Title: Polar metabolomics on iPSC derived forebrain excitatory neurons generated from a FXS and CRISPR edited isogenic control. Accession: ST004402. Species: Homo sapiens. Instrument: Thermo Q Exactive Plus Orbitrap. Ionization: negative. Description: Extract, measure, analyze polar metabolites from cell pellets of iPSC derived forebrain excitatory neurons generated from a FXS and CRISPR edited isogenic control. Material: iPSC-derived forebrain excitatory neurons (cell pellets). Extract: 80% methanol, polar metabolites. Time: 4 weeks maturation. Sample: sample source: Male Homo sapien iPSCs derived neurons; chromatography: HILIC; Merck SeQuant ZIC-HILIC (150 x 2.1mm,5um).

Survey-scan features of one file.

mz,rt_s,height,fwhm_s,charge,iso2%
158.081,475,1.4e5,22,-,-
283.030,475,1.3e5,6,-,-
245.924,475,1.3e5,6,-,-
129.038,475,1.3e5,14,-,-
247.920,475,1.2e5,6,-,-
187.097,475,1.2e5,26,-,-
197.093,475,8.5e4,23,-,-
174.040,475,8.0e4,13,-,-
170.045,475,7.5e4,12,-,-
156.066,475,6.1e4,46,-,-
236.105,475,6.1e4,9,-,-
329.153,475,5.8e4,7,1,45
211.931,475,5.8e4,6,-,-
86.939,475,5.1e4,17,-,-
410.973,475,4.6e4,6,-,-
223.050,475,4.2e4,6,-,-
318.011,475,3.9e4,7,-,-
412.970,475,3.6e4,6,-,-
328.169,475,2.5e5,9,1,-
295.056,475,1.9e5,10,1,47
361.008,475,8.7e4,6,-,-
417.180,475,7.0e4,10,1,-
428.947,475,3.7e4,7,-,-
426.950,475,3.4e4,7,-,-
162.838,476,2.7e5,10,-,-
170.832,476,2.7e5,13,-,-
87.007,476,2.7e5,20,-,-
275.054,476,2.6e5,9,1,33
160.841,476,2.5e5,12,-,-
168.835,476,1.5e5,14,-,-
210.945,476,1.4e5,10,-,-
319.007,476,1.3e5,6,-,-
379.083,476,1.3e5,13,1,-
172.829,476,1.3e5,13,-,-
221.053,476,1.1e5,13,-,-
191.019,476,9.4e4,14,-,-
169.833,476,9.3e4,9,-,-
369.121,476,6.9e4,13,1,-
250.916,476,6.9e4,10,-,-
239.077,476,6.6e4,9,-,-
321.004,476,6.1e4,6,-,-
174.828,476,6.1e4,12,-,-
209.947,476,5.1e4,7,-,-
353.014,476,5.0e4,7,1,105
170.081,476,5.0e4,33,-,-
221.154,476,4.7e4,53,-,-
220.083,476,4.6e4,4,-,-
233.968,476,4.5e4,10,-,-
222.024,476,4.4e4,13,-,-
180.066,476,4.0e4,16,-,-
351.883,476,4.0e4,7,-,-
74.961,476,3.7e4,10,-,-
291.092,476,3.4e4,15,1,-
258.982,476,3.2e4,4,-,-
261.055,476,3.2e4,9,-,-
254.078,476,5.8e4,16,-,-
134.864,478,2.1e5,43,-,-
311.033,478,9.8e4,10,-,-
135.894,478,7.3e4,10,-,-
111.008,478,6.9e4,39,-,-
368.992,478,6.2e4,7,1,72
226.012,478,4.8e4,10,-,-
260.980,478,4.7e4,4,-,-
245.078,478,3.9e4,6,-,-
313.030,478,3.7e4,10,-,-
208.985,478,3.7e4,12,-,-
349.886,478,3.1e4,7,-,-
330.166,478,8.1e4,10,-,-
199.804,479,1.6e5,9,-,-
329.006,479,1.3e5,10,-,-
265.148,479,5.5e4,14,-,-
436.096,479,4.5e4,12,1,52
281.151,479,3.8e4,52,-,-
291.927,479,3.5e4,7,-,-
160.006,479,3.5e4,6,-,-
295.007,479,3.4e4,9,-,-
293.924,479,3.3e4,9,-,-
331.002,479,7.4e4,10,-,-
300.130,481,1.4e5,14,-,-
99.008,481,1.0e5,42,-,-
118.091,481,6.9e4,7,-,-
293.010,481,6.7e4,10,-,-
452.074,481,3.9e4,12,1,35
227.093,481,3.6e4,10,-,-
119.047,482,1.1e5,16,-,-
107.037,482,8.8e4,4,-,-
253.915,482,7.1e4,9,-,-
103.998,482,6.9e4,58,-,-
119.946,482,6.3e4,10,-,-
251.918,482,6.1e4,9,-,-
140.071,482,5.7e4,27,-,-
139.006,482,5.6e4,10,-,-
332.001,482,3.4e4,12,-,-
158.030,482,3.2e4,6,-,-
317.050,482,7.4e4,7,-,-
306.101,483,1.8e5,18,-,-
146.045,483,1.3e5,22,-,-
245.095,483,1.0e5,11,-,-
330.003,483,9.3e4,12,-,-
135.970,483,7.3e4,56,-,-
259.079,483,7.2e4,9,-,-
293.029,483,7.0e4,9,-,-
378.137,483,6.7e4,6,-,-
394.115,483,6.3e4,8,1,-
305.104,483,5.6e4,16,-,-
255.913,483,5.1e4,9,-,-
412.088,483,5.0e4,7,-,-
400.132,484,6.8e4,7,1,-
158.043,485,1.1e5,11,-,-
138.019,485,6.8e4,186,-,-
174.008,485,4.2e4,14,-,-
86.939,485,3.2e4,6,-,-
281.073,485,5.9e4,7,1,-
82.040,486,2.6e5,24,-,-
95.024,486,2.6e5,13,-,-
160.051,486,2.6e5,13,-,-
146.035,486,2.5e5,10,-,-
149.046,486,2.5e5,11,-,-
210.078,486,2.3e5,9,1,-
146.071,486,2.3e5,13,-,-
213.089,486,2.2e5,7,-,-
225.089,486,2.0e5,6,-,-
99.019,486,1.9e5,49,-,-
228.089,486,1.7e5,6,-,-
129.018,486,1.7e5,32,-,-
134.071,486,1.7e5,9,-,-
158.046,486,1.7e5,9,-,-
138.066,486,1.6e5,9,-,-
118.045,486,1.6e5,22,-,-
142.040,486,1.6e5,4,-,-
160.062,486,1.6e5,13,-,-
108.056,486,1.6e5,9,-,-
120.019,486,1.5e5,7,-,-
174.066,486,1.5e5,9,-,-
150.030,486,1.4e5,11,-,-
135.055,486,1.4e5,14,-,-
117.020,486,1.3e5,4,-,-
203.093,486,1.3e5,13,-,-
174.078,486,1.2e5,11,-,-
135.030,486,1.2e5,4,-,-
191.093,486,1.2e5,11,-,-
158.035,486,1.2e5,7,-,-
94.029,486,1.2e5,27,-,-
200.057,486,1.2e5,6,-,-
162.078,486,1.2e5,10,-,-
100.039,486,1.2e5,46,-,-
147.029,486,1.2e5,30,-,-
178.061,486,1.2e5,9,-,-
196.062,486,1.2e5,6,-,-
161.082,486,1.1e5,27,-,-
211.073,486,1.1e5,22,-,-
155.035,486,1.1e5,10,-,-
199.073,486,1.1e5,7,-,-
199.062,486,1.1e5,13,-,-
239.105,486,1.1e5,5,-,-
159.030,486,1.1e5,17,-,-
169.051,486,1.1e5,11,-,-
193.073,486,1.1e5,7,-,-
111.055,486,1.0e5,26,-,-
96.055,486,1.0e5,13,-,-
165.077,486,9.9e4,10,-,-
94.003,486,9.8e4,6,-,-
182.046,486,9.6e4,9,-,-
140.046,486,9.6e4,7,-,-
267.100,486,9.6e4,4,-,-
158.071,486,9.4e4,22,-,-
132.019,486,9.4e4,9,-,-
164.082,486,9.2e4,10,-,-
213.078,486,9.2e4,24,-,-
229.084,486,9.0e4,4,-,-
137.046,486,9.0e4,7,-,-
215.093,486,8.9e4,13,-,-
232.084,486,8.2e4,6,-,-
151.062,486,8.1e4,10,-,-
172.070,486,7.8e4,6,-,-
227.105,486,7.6e4,3,-,-
94.040,486,7.6e4,6,-,-
153.030,486,7.5e4,9,-,-
185.046,486,7.4e4,23,-,-
176.082,486,7.1e4,6,-,-
223.073,486,7.1e4,11,-,-
197.083,486,7.0e4,6,-,-
231.099,486,7.0e4,4,-,-
126.055,486,6.8e4,33,-,-
167.057,486,6.7e4,22,-,-
104.024,486,6.7e4,6,-,-
238.010,486,6.6e4,10,-,-
240.089,486,6.3e4,27,-,-
203.057,486,6.3e4,46,-,-
117.045,486,6.2e4,6,-,-
98.035,486,6.1e4,10,-,-
172.051,486,6.1e4,19,-,-
207.088,486,6.1e4,6,-,-
108.032,486,6.1e4,7,-,-
135.019,486,6.1e4,10,-,-
84.019,486,5.9e4,6,-,-
123.030,486,5.9e4,6,-,-
144.019,486,5.9e4,7,-,-
219.088,486,5.9e4,6,-,-
97.003,486,5.9e4,6,-,-
